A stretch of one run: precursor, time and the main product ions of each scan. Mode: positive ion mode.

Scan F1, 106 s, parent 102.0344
79.0175 82
82.0209 9
84.9589 16
88.0234 100
90.9862 4
91.0265 27
92.0648 7
93.9275 11
97.0287 15
99.0213 2
99.0569 2
100.0306 11

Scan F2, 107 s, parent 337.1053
111.0800 25
124.9880 18
155.1029 20
166.0722 20
188.0718 21
190.0723 18
236.0403 22
263.1718 18
300.8435 19
322.0867 21
332.1398 19
335.2664 17
335.3102 20
337.1055 100

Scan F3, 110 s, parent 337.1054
119.0851 33
174.9857 33
205.9851 31
206.0508 31
227.0793 29
255.0635 39
257.0316 28
277.0589 32
291.0789 29
315.2689 31
320.0824 30
335.1664 33
335.2590 44
337.1057 100

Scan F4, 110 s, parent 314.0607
95.0980 33
128.1471 41
136.1282 33
157.0839 66
186.0249 38
205.0721 46
207.0663 32
214.9175 34
215.0313 29
231.0341 42
232.0426 30
268.0336 36
312.1988 34
314.0570 100

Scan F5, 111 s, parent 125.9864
84.9301 11
84.9609 100
84.9730 27
102.9752 19
106.0228 23
117.0415 29
124.0440 24

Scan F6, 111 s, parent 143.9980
84.9595 53
85.9621 48
90.9842 59
91.0526 58
101.9478 61
103.8719 53
103.9550 61
109.0981 51
117.0221 46
117.9778 48
124.0437 62
125.9858 100
127.0051 51
133.0458 49

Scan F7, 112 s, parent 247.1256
86.0951 80
121.0543 79
122.0769 65
138.0717 72
148.0611 99
166.9401 65
167.1047 67
190.0282 95
199.1250 92
203.1357 100
211.0653 76
216.9969 83
229.1472 64
245.1651 96

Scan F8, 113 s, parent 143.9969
95.1310 19
99.0806 31
102.9430 39
102.9773 24
104.0053 41
116.9726 33
122.0192 33
122.0237 25
122.0319 53
125.0973 44
125.9860 100
129.9603 4
143.9931 38

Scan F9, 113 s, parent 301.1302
107.0726 28
129.0453 28
137.0679 35
198.1545 29
209.0815 32
217.0819 36
261.0836 27
265.0443 28
278.8605 30
280.1648 27
285.2679 27
289.1026 26
293.0720 38
301.1273 100

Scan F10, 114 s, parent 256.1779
95.0883 24
134.0925 28
143.1073 31
170.9288 25
177.1114 54
183.0859 31
187.9844 24
192.0583 26
200.1092 23
215.0546 23
219.2086 26
239.1496 100
239.1970 25
240.1521 40

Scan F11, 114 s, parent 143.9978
84.9626 58
98.9777 31
102.9725 60
104.0079 41
117.9628 100
122.0217 34
123.0287 52
125.0613 41
125.0979 56
125.9848 82
127.0724 54
127.9669 34
130.9993 47
133.0505 59

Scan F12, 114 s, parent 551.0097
178.9464 55
258.9688 45
281.0383 46
310.1376 42
372.8895 46
451.9427 47
471.0009 42
487.7547 53
512.1387 53
526.9908 100
527.4979 52
537.0023 44
537.2281 44
540.5083 53

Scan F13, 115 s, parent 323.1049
102.0763 27
120.0620 57
176.0920 27
180.0770 26
218.1036 26
221.1059 24
233.0717 44
240.0534 30
242.0836 31
253.0175 30
262.0847 30
277.0986 42
295.1233 25
323.1050 100

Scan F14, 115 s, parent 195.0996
84.9613 64
87.9386 61
130.9651 77
133.0689 74
133.0849 74
135.9425 88
136.0748 81
139.0509 88
147.9933 84
152.9539 88
164.1465 86
174.0707 100
177.0187 75
178.0476 67

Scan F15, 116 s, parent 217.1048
125.0969 25
139.0502 31
173.1058 27
174.1075 28
174.9594 26
177.0029 29
178.0343 26
178.0875 32
189.1377 30
191.0640 30
195.0237 24
195.0515 26
215.0225 31
217.1042 100

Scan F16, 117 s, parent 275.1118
97.9961 8
160.9723 7
184.1109 7
185.0870 7
211.9752 7
215.0869 13
217.1116 7
234.0693 8
236.0098 7
248.9850 8
257.1180 7
259.1132 10
260.1104 7
275.1100 100

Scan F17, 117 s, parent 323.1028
120.0686 32
126.9402 27
143.1074 27
159.0489 39
187.1342 30
189.0437 31
213.0109 34
218.0979 50
233.0713 54
251.0850 46
253.1159 28
277.0978 100
278.1007 42
279.1433 31

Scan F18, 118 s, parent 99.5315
79.0208 78
96.0085 87
97.0096 100
97.0292 74

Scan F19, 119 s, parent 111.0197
79.0189 53
87.0005 42
87.0173 36
88.0266 52
91.0033 32
91.0286 88
96.0085 12
97.0096 58
99.0121 69
100.0163 100
105.0069 42
109.0173 9
109.1067 16
109.1212 17

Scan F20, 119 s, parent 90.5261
78.9960 11
79.0181 100
80.0128 15
82.9609 13
86.9931 7
88.0003 17
88.0222 68

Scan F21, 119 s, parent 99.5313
79.0827 13
87.9854 21
88.0078 49
88.0235 100
88.0825 47
96.0125 44
96.8529 37
97.0273 12
97.9075 18

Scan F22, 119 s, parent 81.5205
79.0176 100

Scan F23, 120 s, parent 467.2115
162.0852 20
224.0546 17
228.0011 19
269.2245 30
291.0283 25
362.0440 18
383.2373 27
409.1694 18
409.1976 27
445.1528 25
449.0581 19
464.6994 23
465.1972 18
467.2100 100

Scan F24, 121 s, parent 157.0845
93.0692 17
101.0057 13
107.9208 2
111.0780 17
117.0525 18
122.0045 8
129.9763 16
137.0215 19
141.0980 3
145.0400 33
146.0412 20
155.0311 15
157.0847 100

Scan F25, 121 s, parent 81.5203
79.0177 100
79.5151 76

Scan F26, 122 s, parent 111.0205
79.0136 96
87.0061 91
88.0189 81
91.1134 40
97.0095 31
99.0094 100
102.0303 97
106.0126 76

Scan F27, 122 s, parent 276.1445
99.9881 51
116.0346 72
117.9952 53
125.0992 53
132.0995 60
133.0253 51
134.0464 60
141.0908 55
162.0390 100
170.9653 56
174.0314 67
217.1055 52
230.1305 88
276.1486 69

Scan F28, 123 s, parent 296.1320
86.0956 15
136.0748 10
146.0734 9
167.0996 10
181.0644 15
182.0775 9
185.0002 9
218.2094 9
236.1013 9
257.2454 18
281.1097 17
282.1159 13
283.1035 11
296.1331 100

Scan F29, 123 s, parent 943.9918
181.0531 21
468.1933 16
498.9828 23
559.2263 20
582.3044 17
598.9374 22
614.7186 16
622.0134 17
650.7493 18
663.5394 19
752.9795 15
780.1715 15
866.9079 16
943.9893 100

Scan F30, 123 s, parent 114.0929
82.5371 13
97.0722 14
104.8437 11
106.5728 1
107.2601 13
114.0915 100

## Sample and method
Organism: Homo sapiens
Acquired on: maXis
Sample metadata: extract: ethanol-water (1:1); method: maXis Impact, ESI positive; time: 4 months after first collection (Time2); material: hand skin swab
Dataset: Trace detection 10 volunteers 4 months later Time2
